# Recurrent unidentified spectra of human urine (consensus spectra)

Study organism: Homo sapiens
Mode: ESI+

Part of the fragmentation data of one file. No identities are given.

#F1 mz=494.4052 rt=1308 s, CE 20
75.030 2
182.842 3
206.125 3
210.254 3
223.923 3
244.293 3
272.230 3
318.108 3
319.225 25
433.880 3
494.406 100

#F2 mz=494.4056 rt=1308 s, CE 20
77.898 3
87.886 3
89.060 3
163.161 2
231.136 4
252.719 2
254.840 4
291.886 3
318.218 3
318.240 4
319.226 28
346.724 4
444.994 4
453.716 4
478.410 3
479.397 3
494.406 100

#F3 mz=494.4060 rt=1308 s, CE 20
62.987 2
120.124 2
128.056 1
178.230 3
179.020 1
269.231 2
306.974 1
315.036 2
319.225 19
351.196 1
379.861 2
427.175 2
427.944 2
433.123 2
471.064 2
494.406 100

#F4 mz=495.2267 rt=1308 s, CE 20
99.953 3
105.044 3
178.225 5
212.238 3
241.113 3
246.214 3
262.011 3
267.091 25
285.102 99
299.117 3
303.112 94
308.118 6
319.190 4
319.225 44
321.122 3
326.129 9
355.654 3
357.061 4
374.798 3
375.113 3
378.234 3
385.028 6
392.818 3
419.813 3
453.975 5
459.211 3
477.217 47
495.226 100

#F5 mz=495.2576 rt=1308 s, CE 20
70.065 5
152.837 4
178.226 15
212.812 4
216.201 5
217.032 5
319.225 100
348.847 5
353.433 4
360.948 5
364.913 5
495.258 32

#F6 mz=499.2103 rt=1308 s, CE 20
85.984 2
142.939 100
160.950 3
178.202 2
190.003 2
206.784 2
322.051 3
323.124 10
323.257 2
329.337 2
374.240 2
401.388 2
462.750 2
499.211 5

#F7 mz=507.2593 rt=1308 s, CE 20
54.960 5
74.033 3
144.179 3
180.888 4
191.975 5
232.097 4
291.879 4
313.216 26
331.189 5
331.226 23
347.334 5
362.334 5
366.962 5
382.306 3
388.218 5
396.232 3
396.980 4
427.079 5
507.257 100

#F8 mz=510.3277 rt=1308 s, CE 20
83.947 4
111.117 4
133.086 4
171.798 5
178.225 16
187.931 4
192.768 4
263.237 15
281.248 52
299.258 100
317.179 9
335.190 4
361.048 4
390.709 4
425.047 4
426.047 4
457.283 5
467.440 4

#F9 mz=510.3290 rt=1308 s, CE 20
80.932 4
97.101 5
160.107 4
164.806 5
172.032 3
172.848 5
174.820 3
190.240 4
199.859 5
208.034 5
245.227 12
263.238 13
281.248 55
299.259 100
300.125 6
317.179 9
335.191 7
344.966 5
351.719 4
377.200 7
439.272 7
443.100 3
457.277 5

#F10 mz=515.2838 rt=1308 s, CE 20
80.948 3
129.913 2
136.856 2
150.140 2
201.107 2
237.173 2
248.739 2
339.227 3
339.251 100
339.287 5
376.227 2
405.796 2
515.282 27

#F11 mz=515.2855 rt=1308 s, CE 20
70.012 3
105.032 2
136.125 3
140.941 3
143.043 3
156.852 2
205.132 3
205.143 4
339.251 100
352.655 3
353.009 4
387.931 4
458.147 2
474.138 4
515.283 39

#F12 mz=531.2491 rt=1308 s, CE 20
63.960 4
65.066 3
69.073 3
78.107 3
83.089 4
88.985 5
191.881 5
225.971 4
232.281 3
256.815 5
296.253 5
318.751 4
336.151 13
337.148 54
338.154 6
355.216 20
368.305 5
373.228 15
378.178 6
447.887 6
464.797 5
524.068 3
531.249 100

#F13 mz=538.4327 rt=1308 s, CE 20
89.060 8
190.908 2
204.856 4
226.943 4
271.103 4
303.972 5
305.160 3
309.835 3
372.815 4
438.267 4
459.769 4
502.400 4
521.439 4
535.983 3
538.432 100

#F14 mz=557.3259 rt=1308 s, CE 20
98.932 3
111.066 4
169.954 2
178.227 5
239.147 4
335.223 12
381.202 4
422.889 4
452.089 2
489.217 2
507.140 4
508.244 5
525.594 4
557.326 100

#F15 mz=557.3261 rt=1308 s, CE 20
57.939 3
60.081 3
89.025 3
92.892 2
99.130 1
122.058 3
137.092 3
137.818 2
179.136 2
242.843 2
254.989 3
271.328 2
335.222 12
368.020 3
380.279 4
424.220 3
450.982 3
477.657 3
557.326 100

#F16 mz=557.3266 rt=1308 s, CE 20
60.081 2
80.987 2
164.038 2
169.847 1
178.215 2
193.785 1
236.229 2
295.888 1
320.855 1
328.701 2
331.066 2
335.223 12
380.281 4
385.175 2
394.296 2
404.873 2
409.838 2
415.286 2
420.750 2
476.506 2
499.565 2
557.327 100

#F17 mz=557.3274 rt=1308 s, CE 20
72.962 2
89.060 2
101.951 2
123.954 2
237.812 2
241.145 2
301.751 1
335.222 8
378.452 2
380.280 3
408.263 2
483.914 2
557.326 100

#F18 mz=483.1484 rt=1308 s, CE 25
56.073 2
109.851 3
188.071 3
251.104 3
253.076 2
303.962 2
307.116 100
361.126 2
414.187 2
416.723 2
440.885 2

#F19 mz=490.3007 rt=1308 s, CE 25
80.945 15
87.041 13
89.057 74
95.083 9
109.098 11
121.062 83
133.084 53
147.078 9
149.094 7
165.089 43
167.104 13
177.110 11
181.120 9
199.019 13
209.115 14
239.012 11
243.209 12
261.184 10
261.220 15
263.199 7
279.230 100
280.234 25
297.184 9
314.216 17
315.156 9
315.191 63
315.228 15
316.195 9

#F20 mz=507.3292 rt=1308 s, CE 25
331.187 2
331.222 1
465.251 1
507.329 100

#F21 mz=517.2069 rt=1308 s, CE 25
243.053 2
281.119 3
283.120 5
295.169 2
299.115 2
299.131 2
323.164 21
323.198 2
324.168 3
341.174 100
341.208 11
342.178 13
343.141 3
359.151 3
361.152 5
373.152 3
477.162 5

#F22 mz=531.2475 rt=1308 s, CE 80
56.965 100
80.948 7
87.109 6
115.006 7
115.978 8
137.027 7
141.022 12
146.996 9
155.038 14
159.033 7
173.048 13
178.227 16
181.054 7
185.048 7
187.064 8
199.064 13
201.079 7
213.080 11
217.075 6
217.111 8
227.132 8
307.194 10
319.195 7
321.211 8
337.205 18
355.216 11
460.508 7
508.161 7

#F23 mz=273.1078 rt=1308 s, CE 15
62.982 18
122.058 1
168.188 1
210.021 1
226.997 1
249.958 1
255.097 1
255.211 1
264.990 1
267.914 1
267.930 1
268.912 1
273.108 100

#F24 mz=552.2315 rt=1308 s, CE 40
95.086 4
107.086 4
135.117 4
147.117 6
161.133 3
260.035 3
308.082 4
319.159 4
347.996 3
395.227 100
395.257 3
411.222 3
413.237 96
413.845 3
431.248 12
436.253 5
474.571 3
488.259 3
493.195 18
511.205 4

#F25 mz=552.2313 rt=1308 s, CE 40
81.070 3
93.070 3
107.086 6
121.101 3
135.117 3
147.117 4
149.133 2
161.132 3
172.943 3
175.148 3
201.164 2
215.180 3
303.127 2
305.142 3
319.158 5
395.226 82
399.116 2
411.221 3
413.237 100
427.254 2
431.247 14
436.254 10
449.258 3
493.194 17
511.203 6
529.215 3

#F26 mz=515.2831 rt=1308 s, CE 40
80.948 5
90.977 5
199.021 2
228.998 5
339.250 100
339.287 4
357.248 4

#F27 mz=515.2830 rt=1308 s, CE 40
54.914 3
80.948 13
90.977 5
103.945 2
109.101 5
135.117 6
169.031 4
208.092 2
228.997 6
307.321 4
339.251 100
357.248 5
367.965 3
367.988 4
407.748 3
429.797 5
456.233 4
496.675 4
510.979 4

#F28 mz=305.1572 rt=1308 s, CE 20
305.157 100

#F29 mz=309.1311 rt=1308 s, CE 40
55.054 3
56.965 3
69.070 4
84.960 11
98.039 3
102.970 4
109.101 5
113.964 4
114.066 3
145.102 3
178.226 6
236.951 5
245.781 3
257.833 3
277.828 3
309.131 100

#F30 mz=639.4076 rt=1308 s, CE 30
89.056 1
639.407 100

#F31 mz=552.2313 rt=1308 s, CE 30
87.044 3
89.972 3
161.132 4
178.226 11
181.988 3
215.990 3
221.754 3
274.721 3
286.971 3
307.121 4
308.081 5
324.298 3
326.092 4
359.188 3
373.217 3
395.226 62
399.114 4
413.237 79
425.124 3
431.248 10
436.253 9
449.258 4
488.202 4
493.194 100
511.204 51
522.647 3
529.215 47
552.227 4

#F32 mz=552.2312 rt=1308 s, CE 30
85.012 4
96.942 2
109.007 4
121.101 5
307.124 4
395.227 62
397.338 4
413.237 76
428.177 5
431.248 15
436.254 6
493.194 100
511.204 50
529.214 41

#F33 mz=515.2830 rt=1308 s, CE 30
80.948 3
339.192 3
339.251 100
339.284 8

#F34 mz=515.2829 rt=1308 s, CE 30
80.948 3
81.070 2
109.101 2
141.018 3
173.079 2
191.033 2
247.865 2
257.284 2
321.151 2
339.191 3
339.250 100
339.285 10

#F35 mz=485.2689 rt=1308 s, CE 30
80.948 2
155.956 3
162.113 100
228.998 2
262.849 2
272.847 2
291.164 3
309.173 9
309.205 3
309.241 11
342.173 3
364.728 2
368.056 2
418.453 2
426.194 16
463.328 2
464.124 2

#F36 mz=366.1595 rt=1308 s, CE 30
56.965 4
80.948 3
85.029 10
90.977 4
114.923 4
156.033 100
174.044 91
178.224 5
192.054 5
197.059 8
202.039 2
223.100 9
241.111 12
249.080 3
259.121 2
267.091 18
283.062 2
285.101 22
288.968 3
289.072 5
296.950 7
303.111 9
307.082 5
322.169 9
338.164 2
343.055 2
348.148 4
366.158 5

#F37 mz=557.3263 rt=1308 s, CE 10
557.326 100

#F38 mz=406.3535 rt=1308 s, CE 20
212.237 3
232.928 1
365.164 1
366.002 1
383.175 1
406.353 100

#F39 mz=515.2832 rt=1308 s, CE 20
339.251 100
515.283 31

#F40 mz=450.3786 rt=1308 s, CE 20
212.237 1
414.301 3
450.379 100

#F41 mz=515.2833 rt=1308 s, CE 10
304.235 1
339.251 12
515.282 100

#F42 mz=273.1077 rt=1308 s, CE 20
62.982 59
246.980 1
255.097 5
255.211 1
273.108 100

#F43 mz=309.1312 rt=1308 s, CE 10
309.131 100

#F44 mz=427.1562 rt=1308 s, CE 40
85.028 7
139.038 4
141.017 2
153.053 8
193.121 2
205.121 4
209.116 100
247.131 7
367.136 3

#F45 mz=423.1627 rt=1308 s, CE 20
178.230 2
270.140 1
382.064 1
400.074 1
423.162 100

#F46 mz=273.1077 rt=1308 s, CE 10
62.982 4
250.902 1
267.929 1
273.108 100

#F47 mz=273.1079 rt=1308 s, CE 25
62.982 100
84.960 3
100.076 4
192.010 3
202.954 4
220.965 2
246.980 10
255.097 6
273.108 47

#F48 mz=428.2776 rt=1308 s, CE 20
162.022 1
428.278 100

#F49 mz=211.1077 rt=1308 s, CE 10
129.979 2
134.096 1
147.025 1
147.117 1
147.990 1
170.041 1
193.122 1
211.108 100

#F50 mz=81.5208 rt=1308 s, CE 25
53.039 3
54.034 3
56.965 100
63.943 6
67.042 3
70.013 3
79.018 6
79.054 3

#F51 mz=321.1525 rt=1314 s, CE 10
92.938 1
94.925 2
105.116 1
171.138 37
178.227 7
198.855 2
202.039 2
235.066 1
252.896 2
256.844 4
256.894 4
274.855 5
275.200 2
275.852 3
279.861 16
280.859 11
280.890 2
297.871 16
298.828 1
298.869 10
298.950 4
303.232 3
321.152 100
